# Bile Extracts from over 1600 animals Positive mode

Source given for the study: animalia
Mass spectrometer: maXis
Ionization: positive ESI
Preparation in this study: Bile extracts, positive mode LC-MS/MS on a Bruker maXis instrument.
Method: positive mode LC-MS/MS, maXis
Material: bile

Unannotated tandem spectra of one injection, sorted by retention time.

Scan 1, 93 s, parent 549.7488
- 50-100%: 244.1306
- 15-50%: 147.0770 110.0701 379.2073 209.0985 227.1024
- 4-15%: 143.1193 351.2149 379.1653 356.1164 209.1399 478.2734 246.1375 547.2499 245.1320 245.1023 237.1401 187.0661 467.1897 187.1095 138.0538 258.0997

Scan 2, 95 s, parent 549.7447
- 50-100%: 244.1308
- 15-50%: 379.2126 171.1132 147.0741 227.1026 478.2775 245.1270
- 4-15%: 183.1194 209.1019 110.0732 351.2209 308.1666 547.2673 110.0574 144.1237 479.3067 241.1248 143.0832 143.1181 129.1030 265.1577 269.1311

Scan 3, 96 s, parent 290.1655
- 50-100%: 280.1395 110.0710 209.1042
- 15-50%: 262.1286 187.1084
- 4-15%: 192.0774 280.0991 181.1118 166.0642 143.1184 223.1561 281.1418 156.0738 252.1402 210.1033 263.1313 143.0892 129.1027 169.0979 120.0823 183.1011 191.0894

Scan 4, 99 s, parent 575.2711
- 50-100%: 186.1220
- 15-50%: 217.0835 245.0764 214.1181 169.0994 187.1095 141.1022 215.0998 329.1487
- 4-15%: 229.1221 344.1389 280.1446 362.1553 181.0608 229.1056 102.0540 183.1131 246.0778 354.1222 270.1074 330.1288 280.0946

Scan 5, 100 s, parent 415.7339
- 50-100%: 185.1650 129.1030
- 15-50%: 213.1591 284.1248 185.0910 244.1299 226.1195 371.1515 412.2192 141.1022 157.0981 248.1554 238.1179 363.1840
- 4-15%: 209.0916 186.1696 214.1647 187.1047 169.0985 315.1661 230.1475 256.1284

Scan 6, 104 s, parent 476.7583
- 50-100%: 237.1358 110.0710 166.0621
- 15-50%: 227.1037 220.1085 209.1402 276.1555 251.1482 223.1549 258.1455 350.2216 129.1046 147.1075 199.1066 356.1440 130.0859 238.1367
- 4-15%: 451.2666 164.1199 352.1805 263.1062 290.1616

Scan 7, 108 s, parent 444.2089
- 50-100%: 185.0544
- 15-50%: 201.1233
- 4-15%: 242.0803 156.0795 187.0592 143.1151 186.0532 327.1647 229.1245 132.1076 167.0823 187.1084 217.0763 183.1085 166.0613 110.0737 171.0760 219.0733 112.0810 241.0897 169.0585 120.0693

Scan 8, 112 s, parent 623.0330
- 50-100%: 540.0062 623.0342
- 15-50%: 477.9883 558.0181 393.9698 475.9942 455.9889
- 4-15%: 413.9789 331.9497 415.9736 541.0104 351.9624 289.9427 457.9882 290.9273 478.9843 353.9524 395.9632 373.9671 269.9379
- 0-4%: 125.9916 329.9548

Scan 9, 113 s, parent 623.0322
- 50-100%: 540.0067 623.0325
- 15-50%: 477.9870 558.0170 393.9706 475.9946 455.9870 413.9762 415.9718
- 4-15%: 331.9536 541.0105 289.9427 351.9554 457.9844 352.9435 125.9920 395.9675 269.9324 291.9406 287.9443 478.9912 391.9757

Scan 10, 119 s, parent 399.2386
- 50-100%: 286.1486
- 15-50%: 209.0921 399.2334 229.1534 112.0893 251.1088 269.1264 268.1337
- 4-15%: 271.1709 181.0959 240.1449 287.1566 140.0743 129.0672 115.0653 384.2497 227.1035 225.1670 340.1827 175.1127 226.1200 115.0882

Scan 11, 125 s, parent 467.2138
- 50-100%: 201.0854 173.0931 166.0878 164.1082 120.0793 102.0542
- 15-50%: 267.1279 156.0798 155.0826 110.0703 416.1931 213.0872 279.1342 249.1234 434.1943 203.1104 268.1401 314.1533 221.1247
- 4-15%: 140.0709 231.1045 261.1231

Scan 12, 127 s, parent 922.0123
- 50-100%: 922.0180
- 0-4%: 790.0208 499.1287 449.2039 299.1071 565.9675 562.2373 440.1762 401.1654 452.2427 604.2153 216.0936 242.1829 585.3350 677.9910 388.1337 677.8745 204.0884
